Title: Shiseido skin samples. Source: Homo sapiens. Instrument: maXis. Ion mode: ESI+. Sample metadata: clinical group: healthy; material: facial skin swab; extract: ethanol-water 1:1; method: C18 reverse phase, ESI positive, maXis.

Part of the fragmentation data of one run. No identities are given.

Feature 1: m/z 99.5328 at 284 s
30-100%: 79.0185 / 88.0232 / 97.0297. 5-30%: 79.0403 / 91.0343.

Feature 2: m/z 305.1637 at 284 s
30-100%: 305.1602. 5-30%: 171.1392 / 189.0776 / 220.0983 / 233.1070 / 263.0798. 0-5%: 107.0735 / 127.1119 / 172.1470 / 183.0801 / 211.0866 / 237.0604 / 242.1294 / 245.0733 / 248.0134 / 251.0860 / 253.8646 / 253.9131 / 259.1192 / 277.0928 / 289.1736 / 303.0538.

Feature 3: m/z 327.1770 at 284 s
30-100%: 327.1749. 5-30%: 146.9162 / 167.0630 / 171.1406 / 183.0400 / 189.0398 / 219.0669 / 223.8435 / 230.9265 / 239.1239 / 255.1133 / 264.1211 / 274.8907 / 308.9044. 0-5%: 221.0633 / 233.8982 / 251.0812 / 251.8823 / 278.8639 / 291.8998 / 298.8769 / 306.9012.

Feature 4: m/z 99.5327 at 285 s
30-100%: 88.0246 / 97.0317. 5-30%: 80.9837.

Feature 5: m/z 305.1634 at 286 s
30-100%: 305.1602. 5-30%: 171.1387 / 233.1077 / 242.1104 / 277.0977 / 303.1469. 0-5%: 137.0608 / 146.9709 / 163.0292 / 189.0743 / 205.1241 / 219.0510 / 226.1200 / 227.0463 / 233.9151 / 237.0619 / 267.1121 / 270.8778 / 270.9241 / 281.0995 / 289.0915 / 297.8993.

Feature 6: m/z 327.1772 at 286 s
30-100%: 327.1764. 5-30%: 171.1379 / 212.0983 / 219.0526 / 220.0930 / 237.0618 / 255.1211 / 263.0798 / 264.1218 / 289.0948 / 308.8975. 0-5%: 113.1376 / 161.0679 / 189.0722 / 190.0853 / 243.0486 / 243.9304 / 254.8786 / 301.3616 / 305.1649 / 308.9208 / 310.2165.

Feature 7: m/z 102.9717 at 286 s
30-100%: 84.9607 / 97.0318. 5-30%: 88.0219 / 102.9711.

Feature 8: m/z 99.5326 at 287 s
30-100%: 88.0252 / 97.0309. 5-30%: 79.0212 / 82.0124 / 91.0142 / 92.9204 / 96.0103 / 97.0068.

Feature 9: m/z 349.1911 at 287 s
30-100%: 349.1874. 5-30%: 171.1367 / 189.0785 / 207.0556 / 211.0959 / 263.0885 / 277.1281 / 329.8966 / 333.1226 / 347.1409. 0-5%: 126.0456 / 157.0745 / 188.1509 / 219.0622 / 255.1151 / 263.8807 / 264.1252 / 269.9241 / 277.0974 / 305.1617 / 327.1721 / 338.8931.

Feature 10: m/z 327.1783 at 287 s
30-100%: 327.1780. 5-30%: 145.0533 / 148.0600 / 171.1343 / 184.0478 / 189.0784 / 195.9911 / 211.0956 / 220.0944 / 229.0759 / 233.1040 / 235.8988 / 244.8747 / 250.0545 / 255.1344 / 264.1292 / 283.0966 / 290.9040 / 291.1993 / 301.9943 / 308.0147 / 308.9027.

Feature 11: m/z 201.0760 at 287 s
30-100%: 201.0737. 5-30%: 137.9658 / 159.9651 / 173.9330 / 177.0080 / 183.9350 / 183.9537. 0-5%: 184.9786.

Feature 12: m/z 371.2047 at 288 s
30-100%: 171.1389 / 190.0617 / 207.0528 / 233.1098 / 234.0657 / 245.0599 / 255.1167 / 263.9192 / 266.2457 / 277.1278 / 292.8960 / 299.1458 / 346.1508 / 349.1856 / 349.6895 / 350.1911 / 351.1476 / 361.1833 / 369.3619. 5-30%: 311.2318 / 316.1428 / 369.1779.

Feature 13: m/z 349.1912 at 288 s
30-100%: 349.1882. 5-30%: 171.1344 / 231.8939 / 233.0999 / 263.0792 / 277.1351 / 299.9053 / 307.1042 / 327.1647 / 339.8884. 0-5%: 157.0780 / 189.0767 / 234.1104 / 246.8650 / 253.1087 / 272.9275 / 298.9001 / 324.8918 / 325.0844 / 329.8808 / 338.3804 / 339.3874.

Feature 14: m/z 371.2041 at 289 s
30-100%: 371.2000. 5-30%: 151.0502 / 171.1371 / 189.0695 / 193.9478 / 219.0482 / 220.0966 / 266.2467 / 277.1301 / 293.8785 / 296.2673 / 299.1537 / 327.1791 / 331.2290 / 351.1483. 0-5%: 163.1430 / 189.0456 / 333.8412 / 336.9077 / 349.1797 / 350.8782 / 368.8788.

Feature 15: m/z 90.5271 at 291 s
30-100%: 88.0231. 5-30%: 78.0649 / 79.0209 / 79.1365 / 88.5268.

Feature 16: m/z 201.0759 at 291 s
30-100%: 201.0728. 5-30%: 143.9608 / 156.0115 / 158.9704 / 174.9921 / 176.9789 / 182.9775 / 193.9473. 0-5%: 89.0268 / 183.9802.

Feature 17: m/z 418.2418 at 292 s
30-100%: 314.2492 / 370.8720 / 418.2357. 5-30%: 117.0929 / 187.1158 / 191.0734 / 210.1261 / 221.0744 / 247.1515 / 266.8487 / 277.1437 / 322.8794 / 340.8889 / 359.8856 / 386.1815 / 389.8713 / 391.2260 / 396.8424 / 398.3425 / 399.8619 / 410.2157 / 415.7273.

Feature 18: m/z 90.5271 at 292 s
30-100%: 88.0239. 5-30%: 79.0174 / 79.5187 / 88.3652.

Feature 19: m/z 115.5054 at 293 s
30-100%: 88.4899 / 103.5297 / 106.4993.

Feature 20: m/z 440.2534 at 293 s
30-100%: 81.0295 / 116.0733 / 147.0923 / 187.1145 / 202.1133 / 314.8861 / 369.3951 / 417.8275 / 431.3488 / 437.7393 / 438.2488 / 440.2522. 5-30%: 137.0691 / 171.1389 / 177.1640 / 294.8961 / 299.2266 / 313.0889 / 348.1900 / 367.2113 / 381.8653 / 434.3446.

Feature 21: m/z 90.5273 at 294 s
30-100%: 79.0179 / 88.0233 / 89.0233. 5-30%: 88.5240.

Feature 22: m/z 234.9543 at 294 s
30-100%: 174.0533 / 176.1229 / 184.9462 / 188.9778 / 198.9299 / 200.9505 / 202.0938 / 202.9503 / 209.9511 / 212.9508 / 213.9808 / 224.0987 / 226.8889.

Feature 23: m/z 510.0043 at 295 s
30-100%: 498.4949 / 507.4918. 5-30%: 103.0785 / 215.8887 / 225.1682 / 248.9130 / 263.0575 / 324.2151 / 336.1481 / 390.1755 / 409.1771 / 409.7865 / 432.4313 / 439.3429 / 450.2224 / 451.4921 / 459.4750 / 481.9440 / 492.9582 / 499.4997 / 500.9874 / 506.8132.

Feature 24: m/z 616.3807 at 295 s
30-100%: 147.1009 / 276.2761 / 276.8824 / 298.3544 / 312.9187 / 321.7347 / 326.2001 / 346.1998 / 391.3714 / 397.2410 / 444.7900 / 445.7730 / 448.2851 / 460.8306 / 499.3352 / 515.4637 / 551.7636 / 553.7741 / 575.3683 / 613.3469 / 613.9101 / 614.3497.

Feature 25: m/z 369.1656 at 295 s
30-100%: 333.1399 / 351.1511 / 369.1620. 5-30%: 105.0768 / 202.9516 / 203.9524 / 249.8965 / 269.1793 / 281.9238 / 291.8979 / 298.2732 / 315.1016 / 315.1289 / 316.1318 / 316.8501 / 339.9061 / 348.8607 / 350.8734 / 351.3022 / 352.1519 / 354.8744 / 357.2478.

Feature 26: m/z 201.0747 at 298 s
30-100%: 201.0745. 5-30%: 96.9964 / 164.9444 / 185.0304 / 193.9518. 0-5%: 162.9734.

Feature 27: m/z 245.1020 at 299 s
30-100%: 153.0271 / 164.9596 / 171.1325 / 194.9105 / 205.9410 / 223.1252 / 225.9308 / 232.9316.

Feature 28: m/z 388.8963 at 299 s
30-100%: 193.0605 / 213.1142 / 226.8906 / 235.9012 / 239.9418 / 261.9223 / 275.8635 / 309.9109 / 310.8963 / 314.8429 / 330.7978 / 333.8790 / 337.8881 / 344.8576 / 350.8606 / 352.8622 / 353.1700 / 360.2417 / 368.9096 / 370.8876. 5-30%: 316.8611 / 330.3820.

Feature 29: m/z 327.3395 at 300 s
30-100%: 254.2478 / 327.3383. 5-30%: 123.1142 / 171.0651 / 216.8848 / 228.0421 / 229.0762 / 229.1968 / 254.8719 / 255.2562 / 259.9233 / 265.8651 / 278.2541 / 290.9015 / 294.2898 / 295.2646 / 297.1289 / 308.3835 / 308.9043 / 308.9205 / 309.9064 / 316.8824.

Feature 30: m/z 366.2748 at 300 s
30-100%: 95.0580 / 110.0714 / 156.0683 / 175.1179 / 213.0417 / 261.0543 / 277.0959 / 280.9221 / 286.9422 / 307.0949 / 309.8982 / 345.8693 / 347.3724 / 350.1751. 5-30%: 110.1452 / 184.1324 / 211.9569 / 235.2033 / 251.0729 / 311.2910 / 348.2537 / 348.3007.

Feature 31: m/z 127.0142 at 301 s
30-100%: 89.9657 / 106.4996 / 113.5385 / 115.5083 / 120.9803. 5-30%: 113.0624.

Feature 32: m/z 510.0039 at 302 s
30-100%: 498.4934 / 507.4977. 5-30%: 179.0671 / 211.1151 / 248.9460 / 307.9862 / 312.1957 / 319.9271 / 344.8532 / 357.8332 / 376.8109 / 400.2944 / 422.8248 / 441.8150 / 452.1362 / 473.4598 / 491.2819 / 492.8297 / 498.9979 / 500.4859 / 507.2260 / 508.4882.

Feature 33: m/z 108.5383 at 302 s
30-100%: 79.0208 / 87.0032 / 88.0234 / 89.9682 / 100.0348.

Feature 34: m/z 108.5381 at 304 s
30-100%: 79.0183 / 86.0260 / 88.0248 / 89.9720 / 90.9498 / 97.0307. 5-30%: 97.0697.

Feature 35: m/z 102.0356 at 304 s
30-100%: 79.0176 / 84.9611 / 88.0240 / 97.0279. 5-30%: 84.9834.

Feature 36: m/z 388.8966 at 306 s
30-100%: 197.1554 / 230.9343 / 292.9222 / 293.9091 / 332.8604 / 334.8689 / 338.9005 / 348.8777 / 367.8794 / 368.8757 / 370.8825 / 371.1841 / 382.0890 / 388.8957. 5-30%: 161.1133 / 239.0948 / 297.8957 / 299.0929 / 303.8372 / 317.8412 / 346.6959 / 352.8640.

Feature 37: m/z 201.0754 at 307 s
30-100%: 201.0718. 5-30%: 131.0564 / 140.0990 / 183.9498 / 194.9855 / 195.0097 / 197.0946.

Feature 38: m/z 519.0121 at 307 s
30-100%: 424.4707 / 498.5075 / 507.5029. 5-30%: 103.0778 / 161.1265 / 186.9935 / 197.0179 / 211.0925 / 242.9104 / 302.8779 / 320.9057 / 355.9900 / 395.4839 / 396.4801 / 409.7790 / 410.9217 / 419.8842 / 437.2911 / 466.1141 / 491.2903 / 508.0145 / 517.3201.

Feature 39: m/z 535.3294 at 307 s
30-100%: 129.0876 / 199.0993 / 235.9065 / 246.1357 / 262.9113 / 405.2536 / 482.3304 / 533.3155 / 535.3366. 5-30%: 117.0897 / 147.0985 / 167.0774 / 254.2487 / 310.8582 / 358.8774 / 362.4081 / 429.3379 / 450.2805 / 452.9880 / 490.8364 / 509.3373 / 512.9822.

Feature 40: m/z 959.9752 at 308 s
30-100%: 959.9675. 5-30%: 138.1001 / 167.0727 / 343.0175 / 461.0171 / 472.7846 / 473.4309 / 491.0457 / 570.7810 / 601.2118 / 650.6589 / 693.2405 / 701.2275 / 732.6773 / 751.1493 / 784.1562 / 789.3083 / 817.0630 / 827.6097 / 838.6286 / 868.6503 / 926.7840.

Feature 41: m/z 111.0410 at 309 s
30-100%: 79.0173 / 88.0224 / 90.0109 / 100.0350. 5-30%: 91.9409.

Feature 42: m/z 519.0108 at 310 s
30-100%: 498.4950 / 507.4963 / 508.0177. 5-30%: 165.1217 / 171.1419 / 198.1838 / 247.9304 / 259.9266 / 273.1504 / 288.9585 / 348.8843 / 368.8669 / 395.1072 / 395.9893 / 427.8459 / 440.7034 / 451.3109 / 465.8408 / 487.1406 / 509.4863 / 516.3101 / 516.5034.

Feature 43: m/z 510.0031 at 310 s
30-100%: 498.5035 / 507.4987. 5-30%: 114.1034 / 275.9023 / 290.8984 / 295.9324 / 320.9105 / 366.8191 / 369.7953 / 403.7602 / 415.8321 / 424.7236 / 447.7536 / 451.4878 / 451.9760 / 456.2838 / 466.8024 / 475.8600 / 483.2083 / 494.7932 / 498.4630 / 508.0036.

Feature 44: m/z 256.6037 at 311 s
30-100%: 135.0788 / 169.0506 / 236.0887 / 245.0940 / 254.1031. 5-30%: 107.0843 / 120.0868 / 123.1187 / 133.0849 / 140.9911 / 143.0004 / 155.0077 / 160.0480 / 178.0622 / 185.0089 / 192.0411 / 193.0697 / 210.1306 / 227.0890 / 236.9454 / 253.9368 / 254.9524.

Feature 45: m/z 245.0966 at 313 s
30-100%: 245.0989. 5-30%: 135.0791 / 169.0524 / 177.0023 / 191.0398 / 207.9171 / 213.9204 / 223.9469 / 225.9935 / 229.0661 / 234.9262 / 235.0663 / 236.0388 / 239.9371 / 243.1037. 0-5%: 236.9191 / 238.0858.

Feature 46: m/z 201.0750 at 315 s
30-100%: 201.0756. 5-30%: 176.9749 / 193.9416.

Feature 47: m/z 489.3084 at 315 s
30-100%: 489.3031. 0-5%: 191.1282 / 255.0552 / 255.1018 / 297.1906 / 301.1636 / 318.3480 / 348.2926 / 353.2744 / 367.3734 / 371.8666 / 376.8503 / 425.8084 / 428.8537 / 429.8541 / 443.1550 / 470.8514 / 473.2688 / 474.7940 / 486.8133 / 486.9801 / 487.3142.

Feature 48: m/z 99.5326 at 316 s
30-100%: 79.0168 / 88.0217 / 97.0294. 5-30%: 82.0301 / 90.0187.

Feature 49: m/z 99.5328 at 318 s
30-100%: 79.0169 / 88.0240 / 97.0305. 5-30%: 80.9924 / 82.0156 / 88.8638 / 91.0319.

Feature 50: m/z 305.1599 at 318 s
30-100%: 305.1580. 5-30%: 167.0708 / 231.8879 / 256.8924 / 267.9194 / 276.9018 / 290.9184. 0-5%: 108.0849 / 159.0581 / 249.1806 / 288.8993 / 303.1378.

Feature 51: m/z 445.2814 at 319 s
30-100%: 445.2753. 5-30%: 167.0716 / 227.0937 / 235.8632 / 235.9030 / 262.9186 / 271.9267 / 280.9243 / 302.7153 / 311.8960 / 314.6594 / 328.8435 / 334.8166 / 367.9283 / 370.8826 / 392.8116 / 402.3372 / 425.8491 / 428.8541 / 429.2500 / 434.8350 / 442.9331.

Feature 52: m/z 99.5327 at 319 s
30-100%: 79.0194 / 88.0227 / 97.0298. 5-30%: 77.9995 / 91.0281 / 96.0110.

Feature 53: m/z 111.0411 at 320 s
30-100%: 88.0226 / 97.0283 / 100.0337. 5-30%: 92.9846 / 99.0132 / 105.0151.

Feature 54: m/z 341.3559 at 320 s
30-100%: 268.2636 / 341.3537. 5-30%: 199.1691 / 269.2649. 0-5%: 139.0788 / 200.1759 / 203.0792 / 211.0925 / 224.9286 / 243.9357 / 254.2525 / 261.0955 / 263.0797 / 264.0839 / 264.1290 / 268.3184 / 287.2113 / 290.8928 / 300.9193 / 307.1251 / 326.8939 / 329.8842.

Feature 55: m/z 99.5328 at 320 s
30-100%: 79.0201 / 88.0228 / 97.0293. 5-30%: 87.0064 / 90.0155 / 97.9888.

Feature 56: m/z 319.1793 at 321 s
30-100%: 319.1777. 5-30%: 155.1455 / 191.0768 / 199.0862 / 199.1692 / 200.1661 / 201.1741 / 203.9102 / 211.0918 / 214.9303 / 220.1003 / 223.9298 / 224.0638 / 241.9342 / 242.1162 / 242.8961 / 245.9038 / 283.1647 / 299.9029 / 307.1078 / 308.9006 / 308.9195.

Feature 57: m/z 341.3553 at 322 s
30-100%: 268.2653 / 341.3540. 5-30%: 136.9207 / 154.9305 / 172.9442 / 189.0751 / 190.9534 / 198.0815 / 199.1726 / 208.9701 / 233.1062 / 234.1260 / 256.1183 / 264.1240 / 269.2686 / 282.9875 / 307.1075 / 339.1090. 0-5%: 208.9386 / 255.1211 / 264.9243 / 273.8986.

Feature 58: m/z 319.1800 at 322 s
30-100%: 319.1769. 5-30%: 103.9796 / 151.0614 / 163.0257 / 189.0744 / 190.0828 / 193.9535 / 194.9099 / 199.1716 / 211.0903 / 214.9261 / 220.0523 / 233.1057 / 241.9427 / 242.1043 / 251.0788 / 282.9048 / 290.9013 / 304.9192 / 307.1042 / 308.9061 / 317.0156.

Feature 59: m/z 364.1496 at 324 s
30-100%: 136.9213 / 172.9518 / 189.0771 / 190.9556 / 199.1722 / 263.0828 / 272.8368 / 289.0921 / 341.1265 / 344.8781 / 345.1194 / 351.1319 / 359.1376. 5-30%: 207.1786 / 208.9639 / 211.1025 / 212.8757 / 228.8969 / 279.9131 / 316.1345 / 333.1258 / 364.1455.

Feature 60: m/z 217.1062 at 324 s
30-100%: 217.1058. 5-30%: 105.0357 / 179.0019 / 188.9993 / 192.9601 / 197.0129 / 212.0196 / 215.0199. 0-5%: 102.9731 / 174.9505 / 175.0979 / 183.1746 / 189.9984 / 199.1374 / 214.0470.
